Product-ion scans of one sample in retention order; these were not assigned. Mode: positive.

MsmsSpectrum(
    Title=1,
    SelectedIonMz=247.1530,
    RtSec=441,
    peak_mz=[124.064, 148.066, 165.093, 107.035, 83.033, 125.065, 120.056],
    int=[100, 20, 11, 10, 7, 4, 2]
)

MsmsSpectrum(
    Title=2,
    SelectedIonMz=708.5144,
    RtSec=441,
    peak_mz=[495.263, 551.326, 607.390, 663.458, 552.330, 608.396, 496.267, 439.198, 664.462, 158.944, 705.521, 90.950, 497.267, 609.399, 705.379, 200.932],
    int=[100, 89, 76, 40, 39, 35, 30, 23, 14, 12, 9, 8, 8, 7, 7, 6]
)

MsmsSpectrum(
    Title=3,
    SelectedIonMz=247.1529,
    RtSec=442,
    peak_mz=[124.064, 148.066, 107.036, 165.095, 83.034, 125.065, 149.064, 154.053, 206.126],
    int=[100, 19, 10, 10, 6, 4, 2, 2, 2]
)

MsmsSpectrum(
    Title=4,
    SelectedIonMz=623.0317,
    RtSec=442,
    peak_mz=[540.004, 623.032, 477.985, 558.015, 393.963, 475.989, 455.982, 415.963, 413.973, 331.944, 541.006, 351.954, 289.931, 457.977, 329.949, 125.968, 269.926, 291.927, 353.949, 373.955, 287.938, 559.016, 333.940],
    int=[100, 88, 41, 32, 28, 24, 19, 13, 12, 10, 10, 9, 7, 5, 5, 5, 4, 4, 4, 4, 4, 4, 4]
)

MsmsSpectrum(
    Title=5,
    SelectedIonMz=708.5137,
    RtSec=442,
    peak_mz=[551.327, 495.262, 607.393, 663.453, 608.394, 664.459, 496.267, 439.197, 552.333, 705.381, 158.942, 705.481, 553.335, 198.957, 706.511, 184.868, 440.206, 200.932, 665.478, 706.373],
    int=[100, 78, 60, 49, 43, 29, 26, 24, 24, 12, 9, 9, 8, 7, 6, 6, 6, 6, 6, 5]
)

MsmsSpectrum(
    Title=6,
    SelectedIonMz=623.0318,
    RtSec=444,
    peak_mz=[540.003, 623.032, 477.986, 558.016, 475.990, 393.964, 455.984, 415.967, 413.972, 331.944, 351.951, 289.933, 457.981, 353.947, 541.005, 290.915, 269.925, 291.928, 333.940, 391.968, 395.960, 373.954, 478.971, 349.955, 414.958, 287.936, 352.934, 494.002, 311.940, 125.967, 329.949, 274.920, 292.913, 309.947, 371.962, 248.967],
    int=[100, 73, 41, 38, 28, 22, 21, 18, 15, 14, 12, 10, 10, 8, 8, 8, 7, 7, 7, 6, 5, 5, 5, 5, 5, 4, 4, 4, 4, 4, 4, 4, 4, 4, 4, 3]
)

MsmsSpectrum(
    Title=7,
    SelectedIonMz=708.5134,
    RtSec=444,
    peak_mz=[495.263, 551.326, 607.391, 608.390, 663.453, 552.328, 664.461, 496.269, 439.198, 705.383, 423.185, 553.334, 497.267, 440.199, 226.936, 198.958, 705.564, 706.498, 184.872, 172.964, 459.201, 295.136, 705.516],
    int=[100, 96, 78, 49, 38, 30, 30, 22, 21, 10, 8, 8, 8, 8, 7, 7, 6, 6, 6, 6, 6, 6, 5]
)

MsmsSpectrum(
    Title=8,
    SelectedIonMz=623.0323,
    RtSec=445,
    peak_mz=[540.004, 623.031, 477.985, 558.013, 475.990, 393.962, 455.983, 413.971, 331.945, 415.967, 351.950, 541.006, 353.945, 289.932, 457.976, 290.914, 291.928, 287.935, 349.952, 269.927, 329.948, 274.919, 248.966, 247.920, 395.962, 245.921, 373.958, 333.935, 125.970, 478.981],
    int=[100, 93, 42, 37, 26, 25, 25, 19, 15, 15, 12, 10, 7, 7, 6, 6, 6, 5, 5, 5, 5, 5, 4, 4, 4, 4, 4, 4, 4, 4]
)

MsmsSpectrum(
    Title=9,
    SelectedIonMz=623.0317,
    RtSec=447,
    peak_mz=[540.004, 623.034, 477.985, 558.016, 393.965, 455.985, 475.991, 413.970, 331.946, 415.969, 351.953, 541.006, 289.931, 333.941, 311.938, 395.962, 269.923, 329.947, 290.915, 125.970, 373.957, 287.937, 457.980, 391.970, 411.978, 478.990, 353.948, 371.960, 559.017],
    int=[100, 88, 40, 37, 24, 22, 20, 18, 14, 12, 10, 9, 8, 7, 6, 6, 5, 5, 5, 5, 5, 4, 4, 4, 4, 4, 4, 4, 4]
)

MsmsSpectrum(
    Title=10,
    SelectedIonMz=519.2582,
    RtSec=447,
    peak_mz=[519.258, 517.371, 184.871, 90.952, 516.438, 132.964],
    int=[100, 11, 8, 6, 5, 4]
)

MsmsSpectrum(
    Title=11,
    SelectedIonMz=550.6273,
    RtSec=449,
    peak_mz=[550.628, 298.336, 313.170, 172.963, 279.137, 184.872, 547.418, 485.355, 279.115, 158.945, 547.321, 209.061, 282.267, 123.020, 90.948, 207.081],
    int=[100, 8, 4, 3, 3, 3, 3, 2, 2, 2, 2, 2, 2, 2, 2, 2]
)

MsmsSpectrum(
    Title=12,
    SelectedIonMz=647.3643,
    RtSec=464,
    peak_mz=[647.363, 347.170, 645.489, 90.950, 184.871, 441.296, 645.563, 442.289, 176.997, 158.945, 644.525, 645.340, 240.953, 519.248, 291.100, 295.139, 585.514, 200.935, 226.931],
    int=[100, 5, 3, 3, 3, 2, 2, 2, 2, 2, 2, 2, 2, 2, 2, 2, 2, 1, 1]
)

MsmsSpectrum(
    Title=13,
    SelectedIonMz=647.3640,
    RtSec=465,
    peak_mz=[647.364, 645.551, 158.944, 441.287, 645.341, 291.101, 200.932, 347.173, 104.968, 184.872, 147.095, 226.942, 90.950, 195.081, 209.927, 519.259, 644.535, 211.077, 645.474, 172.966],
    int=[100, 2, 2, 2, 1, 1, 1, 1, 1, 1, 1, 1, 1, 1, 1, 1, 1, 1, 1, 1]
)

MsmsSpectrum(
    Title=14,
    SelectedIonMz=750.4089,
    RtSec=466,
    peak_mz=[709.383, 710.386, 711.383, 712.387, 240.950, 693.346, 685.436, 88.086, 750.417, 694.339, 713.390, 226.935, 686.448, 747.548, 193.065, 105.046, 519.254],
    int=[100, 52, 46, 19, 5, 5, 4, 4, 4, 3, 3, 3, 3, 2, 2, 2, 2]
)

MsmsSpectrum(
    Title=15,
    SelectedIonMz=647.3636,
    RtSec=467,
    peak_mz=[647.363, 158.943, 608.419, 645.542, 226.938, 347.173, 519.262, 645.503, 90.951, 291.099, 209.928, 251.106, 184.869, 645.330, 181.065, 348.173, 107.940, 172.963, 644.526, 644.606, 585.494, 441.286, 147.093, 253.130],
    int=[100, 2, 2, 2, 2, 2, 1, 1, 1, 1, 1, 1, 1, 1, 1, 1, 1, 1, 1, 1, 1, 1, 1, 1]
)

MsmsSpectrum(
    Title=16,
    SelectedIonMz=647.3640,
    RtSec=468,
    peak_mz=[647.365, 608.417, 645.508, 347.169, 158.945, 200.936, 441.289, 645.424, 147.097, 645.322, 645.567, 610.427, 442.287, 226.939, 291.105, 367.136, 535.330, 423.215],
    int=[100, 6, 3, 3, 2, 2, 2, 2, 2, 1, 1, 1, 1, 1, 1, 1, 1, 1]
)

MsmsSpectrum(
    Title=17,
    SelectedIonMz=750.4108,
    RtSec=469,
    peak_mz=[709.382, 710.386, 711.380, 712.388, 88.086, 685.426, 693.352, 747.500, 713.376, 226.934, 240.954, 686.443, 230.920, 747.547, 120.964, 694.350],
    int=[100, 55, 53, 20, 5, 4, 4, 3, 3, 3, 3, 2, 2, 2, 1, 1]
)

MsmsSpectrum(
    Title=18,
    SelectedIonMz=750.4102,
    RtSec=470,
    peak_mz=[709.383, 711.380, 710.385, 712.384, 88.085, 713.392, 685.439, 226.936, 750.402, 240.955, 693.355, 695.352, 343.215, 709.296, 694.352, 158.945, 209.933, 519.255, 104.966],
    int=[100, 56, 52, 22, 6, 5, 4, 4, 4, 3, 2, 2, 2, 2, 1, 1, 1, 1, 1]
)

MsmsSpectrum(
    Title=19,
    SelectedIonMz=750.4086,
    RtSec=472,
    peak_mz=[709.383, 711.380, 710.385, 712.381, 685.441, 88.086, 693.353, 226.940, 713.385, 158.945, 750.411, 240.955, 653.326, 176.998, 172.966, 214.957, 251.110, 695.361, 694.355, 714.379, 218.902, 680.591, 133.963, 200.936, 319.068, 747.573, 132.967],
    int=[100, 59, 49, 25, 5, 5, 4, 4, 3, 3, 3, 2, 2, 1, 1, 1, 1, 1, 1, 1, 1, 1, 1, 1, 1, 1, 1]
)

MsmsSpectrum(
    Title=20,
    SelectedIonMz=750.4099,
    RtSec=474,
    peak_mz=[709.384, 710.386, 711.385, 712.385, 685.437, 88.085, 226.937, 713.384, 686.431, 240.951, 693.353, 695.344, 750.410, 694.355, 123.020, 747.565, 104.966, 175.015, 172.961],
    int=[100, 57, 53, 21, 4, 4, 3, 3, 3, 3, 2, 2, 2, 2, 1, 1, 1, 1, 1]
)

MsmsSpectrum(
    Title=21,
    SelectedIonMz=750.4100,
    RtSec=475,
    peak_mz=[709.381, 711.382, 710.383, 712.384, 685.434, 88.085, 713.388, 693.355, 695.348, 90.950, 226.935, 694.349, 653.314, 240.955, 132.965, 710.728, 176.994],
    int=[100, 59, 56, 20, 5, 4, 3, 2, 2, 2, 2, 2, 1, 1, 1, 1, 1]
)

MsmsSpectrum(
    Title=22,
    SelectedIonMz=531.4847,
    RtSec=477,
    peak_mz=[531.484, 158.945, 90.951, 529.370, 529.467, 175.018, 529.409, 226.936, 227.009, 240.953, 263.117, 461.210, 80.920],
    int=[100, 12, 11, 5, 5, 4, 4, 4, 3, 3, 3, 3, 3]
)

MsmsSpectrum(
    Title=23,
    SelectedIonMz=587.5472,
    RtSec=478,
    peak_mz=[587.548, 519.260, 585.447, 520.260, 585.529, 497.272, 172.960, 158.943, 226.940, 90.952, 237.095, 221.099, 521.250, 498.272, 240.951, 585.360, 132.963, 283.102, 104.970, 254.972, 134.980],
    int=[100, 41, 21, 16, 6, 6, 4, 4, 4, 4, 4, 4, 3, 3, 3, 3, 3, 3, 3, 3, 2]
)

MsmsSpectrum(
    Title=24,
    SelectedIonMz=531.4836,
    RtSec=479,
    peak_mz=[531.484, 158.945, 529.458, 90.949, 226.938, 529.402, 529.367, 134.980, 315.183, 176.996, 529.271, 191.009, 291.066],
    int=[100, 11, 8, 7, 7, 5, 5, 4, 4, 3, 3, 3, 3]
)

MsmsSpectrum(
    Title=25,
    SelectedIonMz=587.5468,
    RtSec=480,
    peak_mz=[587.548, 519.257, 585.446, 520.261, 585.519, 90.950, 226.935, 177.032, 381.181, 237.099, 158.942, 123.018, 205.025, 584.502, 176.994, 181.064, 393.187],
    int=[100, 46, 23, 15, 7, 6, 6, 3, 3, 3, 3, 3, 3, 3, 2, 2, 2]
)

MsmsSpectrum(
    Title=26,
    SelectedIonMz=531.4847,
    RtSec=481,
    peak_mz=[531.483, 158.942, 529.445, 123.019, 529.369, 90.950, 184.867, 528.399, 329.161, 195.084, 233.066, 223.087, 473.301, 528.453],
    int=[100, 13, 5, 4, 4, 4, 4, 4, 4, 4, 3, 3, 3, 3]
)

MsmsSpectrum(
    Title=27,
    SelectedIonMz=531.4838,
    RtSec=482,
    peak_mz=[531.483, 158.945, 529.268, 90.951, 226.933, 529.461, 529.382, 160.999, 216.910, 177.070, 80.919, 172.961, 499.294],
    int=[100, 14, 8, 7, 6, 6, 6, 4, 4, 4, 4, 4, 4]
)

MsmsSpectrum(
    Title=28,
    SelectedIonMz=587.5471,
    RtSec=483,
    peak_mz=[587.548, 519.258, 585.450, 520.258, 158.944, 64.948, 176.995, 90.951, 521.266, 529.393, 497.281, 226.933, 585.367, 209.061, 118.950, 584.497, 585.525, 450.993, 104.969, 251.116, 184.876],
    int=[100, 31, 18, 10, 4, 4, 3, 3, 3, 3, 3, 3, 3, 3, 2, 2, 2, 2, 2, 2, 2]
)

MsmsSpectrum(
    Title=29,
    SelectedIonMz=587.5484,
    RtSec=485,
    peak_mz=[587.546, 519.257, 585.450, 520.263, 158.944, 585.523, 123.018, 226.936, 193.070, 90.951, 176.993, 214.949, 497.279, 327.132, 175.015, 521.249, 107.943, 315.180, 585.336],
    int=[100, 41, 34, 15, 7, 6, 6, 5, 4, 4, 4, 4, 3, 3, 3, 3, 3, 3, 3]
)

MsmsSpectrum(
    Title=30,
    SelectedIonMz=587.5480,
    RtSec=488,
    peak_mz=[587.549, 585.448, 519.258, 520.265, 158.943, 529.391, 214.954, 226.937, 585.529, 311.282, 172.959, 205.029, 521.230, 176.045],
    int=[100, 53, 45, 18, 5, 5, 4, 4, 3, 3, 3, 3, 3, 3]
)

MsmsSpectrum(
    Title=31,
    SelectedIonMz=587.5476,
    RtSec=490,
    peak_mz=[587.548, 585.448, 519.258, 520.259, 585.523, 521.275, 90.949, 221.102, 172.961, 498.273, 298.999, 209.064, 585.279, 255.212, 179.086, 134.981, 517.383, 104.968, 186.979, 176.996],
    int=[100, 52, 44, 12, 5, 4, 4, 4, 4, 4, 3, 3, 3, 3, 3, 3, 3, 3, 3, 2]
)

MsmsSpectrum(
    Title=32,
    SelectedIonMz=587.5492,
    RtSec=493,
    peak_mz=[587.548, 585.448, 519.259, 520.260, 585.530, 158.945, 497.277, 176.995, 315.182, 123.017, 585.329, 146.980, 437.197, 585.390, 104.967],
    int=[100, 38, 38, 18, 5, 5, 4, 4, 4, 3, 3, 3, 3, 3, 2]
)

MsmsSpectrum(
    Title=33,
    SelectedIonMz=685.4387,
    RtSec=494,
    peak_mz=[685.438, 683.429],
    int=[100, 1]
)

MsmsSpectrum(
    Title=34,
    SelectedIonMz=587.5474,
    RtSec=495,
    peak_mz=[587.547, 519.260, 520.263, 585.524, 585.456, 172.959, 158.944, 226.938, 521.271, 267.109, 585.398, 497.272, 176.992, 132.964, 517.359, 214.954, 90.950, 209.931, 191.047, 584.311],
    int=[100, 44, 14, 9, 8, 4, 4, 4, 4, 3, 3, 3, 3, 3, 3, 3, 3, 3, 3, 3]
)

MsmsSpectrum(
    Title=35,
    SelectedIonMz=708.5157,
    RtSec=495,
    peak_mz=[495.263, 551.329, 607.390, 663.456, 608.391, 552.330, 496.271, 664.461, 439.197, 226.937, 158.944, 497.271, 705.369, 609.400, 311.283, 90.951, 665.468, 553.336, 440.214, 706.374, 383.139, 240.950, 554.343, 200.937],
    int=[100, 92, 65, 38, 38, 35, 30, 23, 20, 16, 13, 9, 8, 7, 6, 6, 6, 5, 5, 5, 4, 4, 4, 4]
)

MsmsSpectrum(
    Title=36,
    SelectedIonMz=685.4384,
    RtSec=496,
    peak_mz=[685.438],
    int=[100]
)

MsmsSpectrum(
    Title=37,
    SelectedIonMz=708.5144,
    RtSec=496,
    peak_mz=[495.263, 551.327, 607.393, 663.455, 552.332, 608.395, 496.268, 664.455, 439.198, 226.937, 609.401, 553.336, 497.279, 665.463, 440.205, 706.390, 705.435, 158.948, 240.953, 383.132, 214.951, 705.560, 200.937, 708.506, 437.197, 90.949, 311.284, 123.019, 706.525, 205.033],
    int=[100, 95, 87, 58, 38, 37, 31, 23, 20, 10, 8, 8, 7, 6, 5, 5, 4, 4, 4, 3, 3, 3, 3, 3, 3, 3, 3, 3, 2, 2]
)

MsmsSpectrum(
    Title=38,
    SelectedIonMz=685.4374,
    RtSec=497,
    peak_mz=[685.437],
    int=[100]
)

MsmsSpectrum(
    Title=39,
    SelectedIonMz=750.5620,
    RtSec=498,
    peak_mz=[685.438, 88.085, 686.441, 158.944, 687.453, 89.088, 90.950, 226.936, 240.951, 709.376, 710.388, 176.995, 86.069, 243.928, 703.438, 230.918, 747.524],
    int=[100, 82, 34, 6, 6, 6, 4, 4, 4, 3, 2, 2, 2, 1, 1, 1, 1]
)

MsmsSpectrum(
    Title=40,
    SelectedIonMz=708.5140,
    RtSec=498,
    peak_mz=[551.328, 495.264, 607.390, 663.455, 608.394, 552.330, 496.266, 664.458, 439.197, 497.266, 553.336, 609.398, 665.470, 440.202, 158.943, 226.935, 383.135, 705.389, 705.453, 132.964, 708.511, 610.410, 363.163, 311.284, 607.306, 706.428],
    int=[100, 88, 86, 53, 42, 41, 30, 30, 23, 7, 6, 6, 5, 5, 4, 3, 2, 2, 2, 2, 2, 1, 1, 1, 1, 1]
)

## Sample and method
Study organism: Skin microbe isolates
MS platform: impact HD
Extract: SPE HLB, 100% MeOH elution
Material: culture extract of skin isolate
Setting: human skin isolate
Medium: TSB
Dataset: Human Skin Microbiome Isolates
